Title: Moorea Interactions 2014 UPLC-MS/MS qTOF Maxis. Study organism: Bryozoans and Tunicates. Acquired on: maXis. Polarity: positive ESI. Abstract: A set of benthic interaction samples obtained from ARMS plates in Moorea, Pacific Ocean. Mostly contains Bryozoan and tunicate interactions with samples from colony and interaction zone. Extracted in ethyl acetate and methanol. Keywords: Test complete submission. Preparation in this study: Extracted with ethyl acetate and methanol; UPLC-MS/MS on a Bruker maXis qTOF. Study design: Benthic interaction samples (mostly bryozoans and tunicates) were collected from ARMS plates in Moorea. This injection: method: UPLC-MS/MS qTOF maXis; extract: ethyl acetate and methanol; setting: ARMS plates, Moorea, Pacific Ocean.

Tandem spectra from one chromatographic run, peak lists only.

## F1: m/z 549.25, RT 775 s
[112.06, 43]|[147.89, 46]|[170.05, 29]|[177.08, 29]|[206.80, 29]|[208.99, 32]|[212.98, 34]|[252.12, 29]|
[253.03, 29]|[263.05, 32]|[280.87, 35]|[307.05, 35]|[322.12, 29]|[354.70, 31]|[405.08, 39]|[411.01, 29]|
[417.14, 29]|[484.19, 39]|[487.11, 37]|[510.82, 29]|[512.06, 33]|[514.07, 43]|[517.13, 29]|[546.17, 29]|
[547.11, 100]|[549.13, 54]|[549.25, 43]|[549.32, 29]

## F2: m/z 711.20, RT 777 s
[158.89, 17]|[163.94, 17]|[184.00, 21]|[184.05, 25]|[300.32, 22]|[361.12, 18]|[362.12, 19]|[362.77, 18]|
[370.03, 18]|[371.01, 18]|[378.11, 28]|[384.02, 21]|[398.18, 18]|[424.95, 18]|[447.71, 18]|[640.27, 22]|
[641.28, 23]|[642.31, 20]|[643.25, 100]|[644.24, 44]|[655.21, 19]|[669.72, 18]|[707.19, 18]|[709.32, 26]|
[711.31, 26]|[711.33, 28]|[711.35, 19]|[711.40, 48]

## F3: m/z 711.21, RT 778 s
[129.00, 26]|[152.65, 21]|[152.99, 22]|[158.90, 21]|[226.85, 37]|[239.99, 23]|[243.84, 27]|[252.16, 21]|
[293.15, 20]|[339.14, 22]|[346.82, 21]|[361.12, 41]|[364.99, 24]|[438.95, 24]|[460.63, 25]|[576.25, 20]|
[607.12, 28]|[640.27, 26]|[643.25, 100]|[644.11, 20]|[644.25, 44]|[645.26, 22]|[646.25, 27]|[708.97, 24]|
[709.29, 33]|[709.37, 30]|[711.15, 25]|[711.30, 31]

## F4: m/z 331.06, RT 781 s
[64.11, 5]|[152.04, 40]|[170.99, 38]|[196.89, 54]|[211.74, 22]|[273.04, 29]|[306.16, 38]|[329.03, 43]|
[331.06, 100]

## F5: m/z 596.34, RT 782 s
[69.73, 5]|[197.00, 6]|[226.38, 5]|[226.85, 5]|[230.65, 5]|[244.01, 6]|[251.76, 5]|[259.13, 5]|
[268.18, 6]|[283.14, 8]|[286.19, 5]|[287.04, 5]|[293.28, 5]|[311.16, 52]|[311.87, 5]|[312.16, 8]|
[312.19, 45]|[312.23, 12]|[313.19, 13]|[314.20, 7]|[339.14, 8]|[340.21, 7]|[384.01, 5]|[471.37, 5]|
[562.63, 7]|[593.08, 5]|[596.34, 100]|[596.44, 5]

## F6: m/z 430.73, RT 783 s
[55.12, 13]|[87.47, 11]|[90.94, 15]|[113.67, 16]|[120.81, 8]|[121.91, 12]|[122.99, 10]|[156.92, 7]|
[158.60, 20]|[158.75, 17]|[158.90, 100]|[204.99, 12]|[208.87, 13]|[226.85, 13]|[229.22, 9]|[264.91, 9]|
[295.00, 7]|[299.07, 12]|[311.15, 16]|[344.09, 9]|[373.04, 10]|[373.07, 8]|[387.14, 12]|[428.99, 13]|
[429.07, 15]|[429.10, 12]|[431.08, 42]|[431.12, 15]

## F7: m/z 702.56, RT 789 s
[158.90, 16]|[184.00, 3]|[226.85, 100]|[227.86, 4]|[228.85, 3]|[294.81, 10]|[362.77, 35]|[363.78, 3]|
[430.73, 17]|[498.68, 4]|[499.69, 2]|[566.63, 3]

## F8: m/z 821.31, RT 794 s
[68.91, 4]|[101.72, 4]|[112.54, 4]|[113.08, 5]|[122.87, 4]|[135.19, 4]|[162.64, 4]|[183.99, 100]|
[185.00, 7]|[187.04, 5]|[220.84, 6]|[226.85, 5]|[288.79, 8]|[341.02, 6]|[350.74, 4]|[477.05, 4]|
[485.70, 4]|[486.66, 5]|[541.99, 6]|[548.60, 7]|[759.21, 7]|[774.14, 17]|[775.14, 11]|[776.12, 5]|
[776.18, 5]|[817.24, 5]|[819.25, 4]|[821.33, 8]

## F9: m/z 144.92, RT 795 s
[49.66, 31]|[52.53, 24]|[53.11, 3]|[103.91, 100]|[104.02, 9]|[105.91, 23]|[109.70, 26]|[111.63, 26]|
[121.91, 58]|[123.91, 19]|[131.91, 72]|[133.89, 23]|[141.89, 23]

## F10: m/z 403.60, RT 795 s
[99.95, 14]|[118.35, 16]|[160.49, 17]|[166.00, 20]|[183.99, 23]|[192.87, 14]|[198.90, 15]|[214.82, 33]|
[225.96, 15]|[232.82, 15]|[254.81, 19]|[260.54, 21]|[264.15, 14]|[278.57, 17]|[323.83, 17]|[339.86, 15]|
[341.03, 21]|[342.04, 21]|[343.05, 100]|[344.05, 48]|[344.74, 14]|[345.06, 18]|[361.04, 52]|[372.10, 15]|
[385.69, 15]|[395.63, 18]|[402.09, 16]|[403.59, 15]

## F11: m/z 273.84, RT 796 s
[66.56, 26]|[67.15, 17]|[80.68, 23]|[112.87, 22]|[114.85, 19]|[116.33, 17]|[132.85, 17]|[140.85, 30]|
[140.87, 24]|[146.77, 25]|[152.85, 23]|[152.88, 23]|[156.82, 21]|[157.82, 19]|[158.86, 100]|[169.85, 32]|
[170.85, 18]|[174.83, 17]|[183.25, 16]|[186.94, 20]|[188.89, 17]|[191.80, 24]|[202.85, 26]|[214.83, 25]|
[232.82, 27]|[236.82, 16]|[245.81, 22]|[250.83, 16]

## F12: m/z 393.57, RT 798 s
[72.88, 30]|[121.05, 26]|[125.86, 26]|[167.48, 28]|[185.00, 29]|[239.93, 39]|[241.30, 24]|[245.04, 40]|
[245.53, 29]|[246.55, 27]|[252.04, 37]|[252.17, 24]|[261.04, 26]|[276.55, 29]|[283.02, 24]|[284.04, 25]|
[303.05, 31]|[318.28, 25]|[319.06, 47]|[331.25, 27]|[337.06, 39]|[337.75, 29]|[338.06, 25]|[338.07, 24]|
[367.04, 100]|[372.11, 25]|[385.11, 28]|[391.12, 24]

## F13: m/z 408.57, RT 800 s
[63.69, 21]|[104.06, 27]|[107.35, 26]|[120.33, 25]|[147.14, 25]|[171.50, 21]|[184.00, 21]|[242.82, 22]|
[267.55, 22]|[276.05, 21]|[280.71, 23]|[282.54, 24]|[295.34, 24]|[324.99, 23]|[331.40, 21]|[339.07, 23]|
[341.03, 37]|[342.02, 26]|[343.05, 53]|[351.20, 22]|[357.05, 28]|[358.02, 21]|[361.05, 30]|[362.59, 24]|
[365.54, 25]|[367.03, 100]|[368.04, 28]|[387.11, 23]

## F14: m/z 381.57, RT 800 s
[138.47, 17]|[179.03, 15]|[198.36, 13]|[204.98, 14]|[214.83, 16]|[219.01, 13]|[219.92, 14]|[231.86, 14]|
[232.83, 15]|[235.05, 13]|[247.02, 16]|[259.63, 17]|[269.51, 14]|[271.77, 15]|[314.78, 18]|[315.05, 14]|
[317.04, 30]|[317.07, 14]|[320.74, 18]|[323.24, 13]|[341.03, 100]|[341.07, 17]|[342.03, 20]|[343.21, 17]|
[343.79, 15]|[374.18, 15]|[375.07, 14]|[379.03, 13]

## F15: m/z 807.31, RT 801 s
[56.37, 8]|[74.57, 9]|[81.85, 11]|[95.38, 7]|[98.35, 8]|[120.53, 10]|[124.95, 9]|[160.23, 8]|
[183.99, 100]|[185.00, 15]|[186.00, 10]|[236.01, 8]|[236.94, 10]|[341.08, 7]|[373.17, 8]|[416.37, 7]|
[462.99, 9]|[560.47, 8]|[610.44, 9]|[627.59, 9]|[660.42, 13]|[660.46, 10]|[685.35, 7]|[738.38, 8]|
[762.14, 14]|[804.22, 23]|[805.20, 7]|[807.19, 7]

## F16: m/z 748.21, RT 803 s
[84.89, 6]|[95.17, 6]|[106.00, 5]|[107.04, 5]|[109.02, 5]|[123.91, 7]|[161.03, 4]|[163.94, 9]|
[166.41, 5]|[168.01, 5]|[175.04, 5]|[176.69, 8]|[183.99, 100]|[184.99, 7]|[185.03, 5]|[187.03, 5]|
[265.14, 5]|[266.17, 6]|[287.86, 5]|[385.10, 17]|[386.11, 10]|[453.11, 5]|[541.35, 5]|[563.29, 22]|
[564.28, 7]|[564.32, 4]|[605.24, 5]|[608.43, 5]

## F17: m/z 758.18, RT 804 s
[97.02, 18]|[98.93, 18]|[111.73, 14]|[145.93, 20]|[154.41, 16]|[155.12, 15]|[163.94, 15]|[183.15, 14]|
[183.99, 100]|[184.99, 22]|[185.99, 14]|[187.25, 15]|[313.26, 17]|[364.98, 14]|[391.11, 22]|[422.69, 15]|
[515.38, 18]|[575.31, 18]|[577.29, 58]|[617.21, 16]|[624.92, 16]|[664.45, 17]|[715.16, 27]|[715.27, 16]|
[716.15, 18]|[733.77, 16]|[758.17, 34]|[758.27, 17]

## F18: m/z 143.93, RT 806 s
[51.94, 44]|[87.68, 35]|[102.94, 44]|[103.91, 100]|[114.28, 24]|[121.91, 45]|[130.00, 35]|[131.90, 43]

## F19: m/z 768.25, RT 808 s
[45.57, 18]|[124.95, 16]|[153.17, 14]|[155.51, 17]|[181.60, 18]|[183.99, 100]|[184.07, 7]|[185.00, 18]|
[207.91, 13]|[208.32, 9]|[285.67, 10]|[416.11, 12]|[424.71, 10]|[618.49, 12]|[622.39, 12]|[623.42, 13]|
[630.49, 7]|[631.33, 17]|[631.68, 6]|[652.35, 7]|[652.44, 12]|[670.77, 12]|[677.74, 9]|[699.35, 17]|
[715.20, 7]|[764.86, 7]|[766.48, 11]|[768.24, 12]

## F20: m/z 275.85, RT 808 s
[133.86, 18]|[148.98, 17]|[149.67, 19]|[168.86, 24]|[170.35, 26]|[170.91, 22]|[180.67, 16]|[180.84, 18]|
[183.83, 35]|[198.84, 48]|[203.84, 20]|[204.86, 41]|[205.00, 19]|[211.22, 21]|[212.82, 24]|[213.82, 24]|
[214.82, 20]|[216.85, 18]|[217.85, 37]|[231.32, 24]|[234.85, 100]|[235.85, 21]|[236.85, 19]|[252.85, 27]|
[261.31, 24]|[264.80, 22]|[266.42, 16]|[271.81, 21]

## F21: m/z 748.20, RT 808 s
[48.55, 12]|[83.51, 11]|[86.19, 16]|[100.01, 12]|[170.46, 11]|[171.39, 10]|[176.00, 15]|[183.99, 100]|
[186.96, 9]|[211.06, 12]|[268.98, 12]|[352.12, 27]|[385.10, 12]|[397.09, 11]|[478.13, 9]|[543.46, 12]|
[561.27, 13]|[563.30, 10]|[564.29, 19]|[564.31, 9]|[577.54, 9]|[609.33, 11]|[614.43, 10]|[627.42, 10]|
[630.43, 15]|[703.15, 15]|[746.28, 18]|[748.23, 10]

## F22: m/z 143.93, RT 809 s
[103.92, 46]|[117.33, 31]|[121.91, 100]|[124.93, 57]|[132.90, 26]

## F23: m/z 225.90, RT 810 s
[47.85, 40]|[67.59, 36]|[97.63, 28]|[97.93, 48]|[99.72, 46]|[100.89, 47]|[113.92, 32]|[114.99, 36]|
[117.91, 30]|[118.89, 31]|[120.90, 72]|[122.92, 66]|[125.88, 39]|[134.97, 39]|[138.90, 100]|[140.91, 63]|
[148.72, 42]|[148.88, 31]|[156.90, 40]|[166.89, 48]|[174.91, 80]|[184.89, 33]|[186.84, 31]|[193.88, 34]|
[202.89, 40]|[204.89, 29]|[212.82, 36]|[214.35, 45]

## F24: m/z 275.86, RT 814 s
[77.63, 23]|[105.11, 19]|[116.89, 35]|[127.84, 25]|[135.88, 21]|[144.77, 23]|[144.85, 20]|[160.84, 24]|
[174.85, 24]|[176.86, 20]|[181.84, 25]|[183.83, 54]|[184.89, 26]|[190.90, 20]|[198.84, 78]|[200.84, 21]|
[201.27, 24]|[201.83, 23]|[202.77, 21]|[212.76, 26]|[212.84, 20]|[216.84, 30]|[217.84, 32]|[230.84, 30]|
[232.82, 23]|[234.85, 100]|[235.85, 21]|[252.85, 21]

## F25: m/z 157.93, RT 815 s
[73.68, 13]|[78.84, 54]|[80.69, 7]|[88.92, 57]|[97.91, 77]|[102.97, 49]|[106.92, 70]|[106.94, 24]|
[116.88, 48]|[117.91, 60]|[118.95, 46]|[120.87, 18]|[125.42, 49]|[133.92, 100]|[134.41, 51]|[134.88, 86]|
[134.92, 67]|[143.01, 24]|[145.42, 50]|[148.89, 50]

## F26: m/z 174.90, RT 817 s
[45.66, 25]|[57.20, 22]|[85.70, 5]|[87.90, 52]|[97.15, 31]|[103.71, 31]|[107.01, 45]|[115.92, 47]|
[116.88, 29]|[120.90, 47]|[123.90, 45]|[123.95, 8]|[137.72, 51]|[138.91, 25]|[139.91, 40]|[142.93, 36]|
[152.88, 41]|[156.90, 68]|[160.64, 36]|[160.83, 25]|[174.89, 100]

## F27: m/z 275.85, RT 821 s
[103.96, 17]|[105.61, 16]|[140.85, 18]|[145.34, 14]|[162.85, 19]|[164.92, 15]|[167.06, 16]|[174.91, 21]|
[178.07, 20]|[180.85, 17]|[184.89, 18]|[185.84, 14]|[192.85, 18]|[195.83, 16]|[198.84, 19]|[198.87, 14]|
[199.85, 19]|[200.86, 15]|[203.85, 16]|[211.85, 14]|[216.84, 24]|[218.84, 19]|[231.81, 21]|[234.85, 100]|
[235.85, 33]|[236.85, 17]|[252.86, 23]|[259.86, 15]

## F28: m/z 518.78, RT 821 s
[255.95, 57]|[272.93, 48]|[347.03, 43]|[364.76, 56]|[368.30, 49]|[369.70, 67]|[370.72, 52]|[376.70, 81]|
[389.99, 63]|[395.31, 48]|[396.32, 43]|[404.10, 50]|[424.68, 42]|[427.62, 42]|[428.14, 44]|[428.63, 46]|
[434.70, 47]|[442.30, 100]|[442.42, 49]|[451.30, 44]|[451.78, 44]|[464.13, 58]|[466.12, 46]|[498.77, 43]|
[502.46, 43]|[503.08, 48]|[507.29, 60]|[516.68, 46]

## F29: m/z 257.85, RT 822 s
[96.03, 22]|[102.05, 24]|[107.02, 22]|[124.96, 31]|[130.92, 21]|[138.62, 24]|[140.87, 24]|[145.91, 24]|
[152.88, 24]|[166.83, 48]|[171.39, 36]|[171.76, 32]|[178.87, 32]|[180.84, 45]|[184.86, 25]|[192.35, 24]|
[196.85, 25]|[198.84, 41]|[199.84, 26]|[200.84, 31]|[204.79, 22]|[216.85, 72]|[218.84, 24]|[234.85, 100]|
[236.86, 26]|[238.31, 22]|[246.79, 24]|[254.84, 27]

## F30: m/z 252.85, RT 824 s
[88.57, 46]|[100.03, 50]|[111.42, 44]|[116.68, 43]|[121.93, 40]|[134.88, 37]|[138.91, 40]|[149.84, 47]|
[151.76, 37]|[152.89, 41]|[160.81, 49]|[163.86, 39]|[167.85, 39]|[170.89, 43]|[176.81, 42]|[183.83, 73]|
[184.94, 47]|[188.81, 40]|[192.79, 46]|[197.88, 45]|[198.84, 100]|[199.50, 40]|[205.87, 38]|[216.84, 49]|
[232.74, 42]|[234.85, 42]|[248.83, 47]|[252.84, 42]
